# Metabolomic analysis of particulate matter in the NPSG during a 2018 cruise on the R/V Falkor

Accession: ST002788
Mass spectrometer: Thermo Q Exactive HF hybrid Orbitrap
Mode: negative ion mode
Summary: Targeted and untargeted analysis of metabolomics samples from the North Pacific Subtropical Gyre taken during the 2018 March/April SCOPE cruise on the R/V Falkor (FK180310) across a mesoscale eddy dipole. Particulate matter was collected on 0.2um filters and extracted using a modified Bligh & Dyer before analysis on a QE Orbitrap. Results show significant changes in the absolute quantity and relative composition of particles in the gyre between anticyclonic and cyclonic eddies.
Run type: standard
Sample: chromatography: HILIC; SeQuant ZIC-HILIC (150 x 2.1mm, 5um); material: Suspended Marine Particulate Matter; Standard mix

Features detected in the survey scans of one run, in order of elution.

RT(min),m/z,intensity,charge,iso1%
3.69,144.056,1.5e5,-,-
3.69,133.984,1.1e5,-,-
3.70,375.203,1.2e5,-,-
3.70,192.052,1.1e5,-,-
3.70,227.129,1.1e5,-,-
3.73,203.092,2.3e5,-,-
3.73,201.113,1.4e5,-,-
3.75,347.172,1.9e5,-,-
3.75,61.009,1.4e5,-,-
3.76,60.967,6.4e5,-,-
3.76,61.017,4.7e5,-,-
3.78,194.868,1.1e5,-,-
3.78,89.023,9.2e4,-,-
3.79,61.001,6.5e5,-,-
3.79,277.129,4.8e5,-,-
3.79,172.957,3.1e5,-,-
3.81,95.979,4.8e5,-,-
3.81,338.910,1.3e5,-,-
3.81,185.154,1.3e5,-,-
3.82,99.044,2.0e5,-,-
3.82,312.902,1.2e5,-,-
3.82,133.984,8.1e4,-,-
3.84,105.045,5.8e5,-,-
3.84,171.067,5.3e5,-,-
3.84,118.040,5.2e5,-,-
3.84,134.035,5.0e5,-,-
3.84,136.051,4.6e5,-,-
3.84,186.078,4.4e5,-,-
3.84,157.051,4.4e5,-,-
3.84,148.051,4.1e5,-,-
3.84,131.035,4.1e5,-,-
3.84,122.035,4.1e5,-,-
3.84,163.062,3.9e5,-,-
3.84,133.051,3.8e5,-,-
3.84,159.067,3.8e5,-,-
3.84,147.067,3.7e5,-,-
3.84,189.078,3.2e5,-,-
3.84,162.066,3.0e5,-,-
3.84,144.056,2.9e5,-,-
3.84,175.061,2.9e5,-,-
3.84,187.062,2.8e5,-,-
3.84,146.071,2.8e5,-,-
3.84,198.078,2.7e5,-,-
3.84,173.082,2.7e5,-,-
3.84,134.071,2.1e5,-,-
3.84,191.093,2.0e5,-,-
3.84,183.067,2.0e5,-,-
3.84,161.046,1.9e5,-,-
3.84,149.046,1.8e5,-,-
3.84,80.916,1.6e5,-,-
3.84,190.073,1.5e5,-,-
3.84,146.035,1.5e5,-,-
3.84,122.024,1.3e5,-,-
3.85,283.083,3.5e5,-,-
3.85,61.005,1.2e5,-,-
3.85,142.962,1.1e5,-,-
3.85,213.073,9.8e4,-,-
3.87,125.899,2.8e5,-,-
3.87,192.913,1.4e5,-,-
3.87,266.090,1.2e5,-,-
3.87,273.098,1.1e5,-,-
3.88,137.940,1.4e5,-,-
3.90,241.108,8.9e4,-,-
3.92,60.870,4.7e5,-,-
3.92,100.039,1.5e5,-,-
3.92,96.008,1.2e5,-,-
3.92,154.086,9.5e4,-,-
3.92,119.034,8.8e4,-,-
3.92,217.072,8.7e4,-,-
3.95,68.013,6.1e5,-,-
3.95,150.066,5.6e5,-,-
3.95,65.997,5.3e5,-,-
3.95,111.055,5.1e5,-,-
3.95,66.009,4.4e5,-,-
3.95,110.035,3.7e5,-,-
3.95,124.051,3.6e5,-,-
3.95,99.019,3.0e5,-,-
3.95,95.024,3.0e5,-,-
3.95,67.029,1.9e5,-,-
3.95,97.040,1.9e5,-,-
3.95,108.056,1.8e5,-,-
3.95,202.073,1.6e5,-,-
3.95,113.034,1.5e5,-,-
3.95,84.008,1.5e5,-,-
3.95,165.077,1.4e5,-,-
3.95,227.201,1.2e5,-,-
3.95,164.082,1.1e5,-,-
3.95,128.034,1.1e5,-,-
3.95,127.050,9.2e4,-,-
3.96,275.114,1.7e5,-,-
3.96,61.010,1.6e5,-,-
3.96,194.910,1.4e5,-,-
3.96,60.974,1.3e5,-,-
3.98,139.031,2.7e5,-,-
3.98,257.103,1.4e5,-,-
3.98,135.055,1.0e5,-,-
3.98,375.203,9.2e4,-,-
3.99,307.140,8.8e4,-,-
4.01,649.809,1.0e5,-,-
4.02,61.009,1.5e5,-,-
4.02,229.144,1.1e5,-,-
4.02,213.073,1.1e5,-,-
4.02,220.179,1.0e5,-,-
4.04,61.017,2.9e5,-,-
4.04,149.994,1.9e5,-,-
4.04,229.108,1.4e5,-,-
4.04,216.089,1.3e5,-,-
4.04,305.125,1.0e5,-,-
4.04,119.024,8.2e4,-,-
4.05,110.975,3.2e5,-,-
4.05,168.004,1.2e5,-,-
4.05,155.999,7.7e4,-,-
4.07,157.015,1.5e5,-,-
4.08,348.870,1.1e5,-,-
4.10,61.017,5.4e5,-,-
4.10,78.966,1.1e5,-,-
4.10,136.076,9.2e4,-,-
4.11,196.866,1.1e5,-,-
4.13,96.976,3.5e5,-,-
4.13,107.024,3.3e5,-,-
4.13,238.949,1.8e5,-,-
4.13,271.119,1.6e5,-,-
4.13,123.019,1.0e5,-,-
4.13,199.097,7.2e4,-,-
4.14,273.098,9.3e4,-,-
4.16,60.870,4.1e5,-,-
4.16,115.939,9.4e4,-,-
4.17,113.060,1.4e5,-,-
4.17,303.145,8.4e4,-,-
4.19,315.146,7.8e4,-,-
4.20,213.073,1.1e5,-,-
4.22,194.868,1.3e5,-,-
4.22,96.008,1.2e5,-,-
4.22,202.073,1.0e5,-,-
4.22,215.074,9.5e4,-,-
4.23,61.027,2.9e5,-,-
4.23,149.994,1.5e5,-,-
4.23,304.921,6.7e4,-,-
4.25,65.013,5.8e5,-,-
4.25,107.043,3.8e5,-,-
4.25,61.004,1.7e5,-,-
4.25,121.040,1.2e5,-,-
4.25,110.043,1.2e5,-,-
4.25,161.046,1.1e5,-,-
4.25,328.906,8.0e4,-,-
4.26,116.024,9.3e4,-,-
4.28,61.001,6.2e5,-,-
4.28,157.086,1.1e5,-,-
4.30,138.066,3.0e5,-,-
4.30,348.870,1.5e5,-,-
4.30,74.024,1.3e5,-,-
4.31,60.869,3.8e5,-,-
4.31,93.000,1.7e5,-,-
4.31,80.916,1.5e5,-,-
4.31,212.834,1.3e5,-,-
4.33,60.974,1.6e5,-,-
4.34,146.035,9.1e4,-,-
4.36,312.902,1.2e5,-,-
4.36,328.906,9.6e4,-,-
4.37,60.869,3.9e5,-,-
4.37,227.351,1.6e5,-,-
4.37,128.034,8.7e4,-,-
4.39,78.918,1.5e5,-,-
4.39,287.114,8.5e4,-,-
4.40,228.932,1.1e5,-,-
4.40,136.076,9.8e4,-,-
4.42,60.976,1.0e5,-,-
4.43,61.005,1.6e5,-,-
4.43,166.957,1.3e5,-,-
4.43,102.055,1.1e5,-,-
4.45,84.008,1.5e5,-,-
4.45,196.866,9.1e4,-,-
4.46,239.140,1.3e5,-,-
4.46,103.039,7.2e4,-,-
4.48,140.965,5.1e5,-,-
4.48,173.045,3.9e5,-,-
4.49,201.113,1.3e5,-,-
4.51,82.040,5.1e5,-,-
4.51,154.946,1.9e5,-,-
4.54,166.957,1.1e5,-,-
4.54,241.108,1.1e5,-,-
4.55,125.899,1.2e5,-,-
4.55,187.061,9.4e4,-,-
4.55,141.965,7.9e4,-,-
4.57,60.869,5.7e5,-,-
4.57,348.870,1.4e5,-,-
4.59,227.348,1.9e5,-,-
4.60,219.124,1.3e5,-,-
4.60,307.140,1.1e5,-,-
4.60,85.998,9.5e4,-,-
4.60,227.092,7.8e4,-,-
4.62,182.996,2.6e5,-,-
4.62,75.008,1.4e5,-,-
4.62,257.140,1.1e5,-,-
4.62,312.902,8.9e4,-,-
4.65,60.967,5.0e5,-,-
4.65,60.957,3.3e5,-,-
4.65,245.103,1.8e5,-,-
4.65,61.009,1.7e5,-,-
4.65,347.172,1.5e5,-,-
